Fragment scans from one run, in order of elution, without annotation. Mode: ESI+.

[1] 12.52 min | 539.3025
strong (>30%): 200.952
medium (5-30%): 64.978 123.042 137.059 158.966 177.089 181.083 193.082 223.097 226.954 235.129 237.109 253.102 256.261 282.281 284.292 293.136 295.153 309.126 311.287 336.928 537.261

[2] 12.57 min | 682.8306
strong (>30%): 123.041 216.926 226.952 352.898 613.313 680.376 681.325
medium (5-30%): 90.974 158.961 181.079 197.082 209.076 218.918 243.942 293.141 295.151 321.166 385.191 410.852 412.852 437.202 679.328

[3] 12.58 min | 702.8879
strong (>30%): 226.952
medium (5-30%): 90.976 158.964 294.939 362.926 430.903
weak (<5%): 161.017 181.084 191.028 193.081 195.094 197.084 200.953 209.078 216.923 237.109 265.101 409.195 498.893 569.290 699.635 700.614

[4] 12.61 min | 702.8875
strong (>30%): 226.952
medium (5-30%): 137.057 158.962 200.954 211.093 294.936 362.928 430.914
weak (<5%): 90.976 121.063 123.043 209.079 227.955 237.112 310.942 336.922 368.991 699.581 699.646 700.586 700.641 701.319

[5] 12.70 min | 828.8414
strong (>30%): 216.923 226.951 352.899 430.913
medium (5-30%): 90.977 200.949 218.916 227.955 237.107 284.905 294.936 309.170 354.894 356.148 362.927 420.885 421.897 422.880 425.218 488.873 825.783 826.694

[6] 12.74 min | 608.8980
strong (>30%): 200.952
medium (5-30%): 90.975 181.082 209.078 226.952 323.147 336.926 539.285
weak (<5%): 64.977 132.985 137.059 197.079 201.957 205.046 221.116 251.134 293.134 295.149 377.170 404.912 477.217 607.323

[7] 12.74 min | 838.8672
strong (>30%): 226.950 362.927 430.912
medium (5-30%): 90.977 137.056 158.960 200.954 216.924 218.921 227.956 231.061 294.940 336.932 363.940 381.189 431.917 498.897 566.885
weak (<5%): 159.039 253.103 441.219 514.893

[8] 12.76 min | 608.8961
strong (>30%): 200.952
medium (5-30%): 90.976 123.041 158.963 193.084 226.951 237.109 251.130 336.927 605.415
weak (<5%): 64.978 124.049 164.080 174.953 235.116 251.094 267.122 279.155 305.135 311.151 483.256 607.316

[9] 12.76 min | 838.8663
strong (>30%): 226.952 362.926 430.913
medium (5-30%): 158.963 237.110 253.105 294.939 325.159 363.930 404.909 431.919 462.877 498.904 566.881
weak (<5%): 159.042 218.919 275.164 296.997 393.222 420.882 565.300 634.881

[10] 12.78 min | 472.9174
strong (>30%): 200.951
medium (5-30%): 64.979 123.041 137.056 153.048 181.085 193.124 207.101 209.079 226.952 237.106 268.938 271.117 471.327
weak (<5%): 169.036 205.044 225.079 253.102 265.112 269.139 303.146 336.924

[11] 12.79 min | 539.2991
strong (>30%): 200.952
medium (5-30%): 64.978 90.976 123.042 132.987 137.056 158.963 179.068 181.085 193.085 195.100 205.082 221.120 223.095 237.108 256.263 267.121 283.265 284.294 295.156 311.287 537.250

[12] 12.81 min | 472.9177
strong (>30%): 200.951
medium (5-30%): 64.978 90.977 123.041 138.059 178.093 193.088 197.077 209.080 255.120 339.148 347.187 414.215 417.380 429.222 471.232 471.287 471.336 471.382

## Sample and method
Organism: Homo sapiens
Acquired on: maXis
Clinical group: ulcerative colitis
Material: feces
Dataset: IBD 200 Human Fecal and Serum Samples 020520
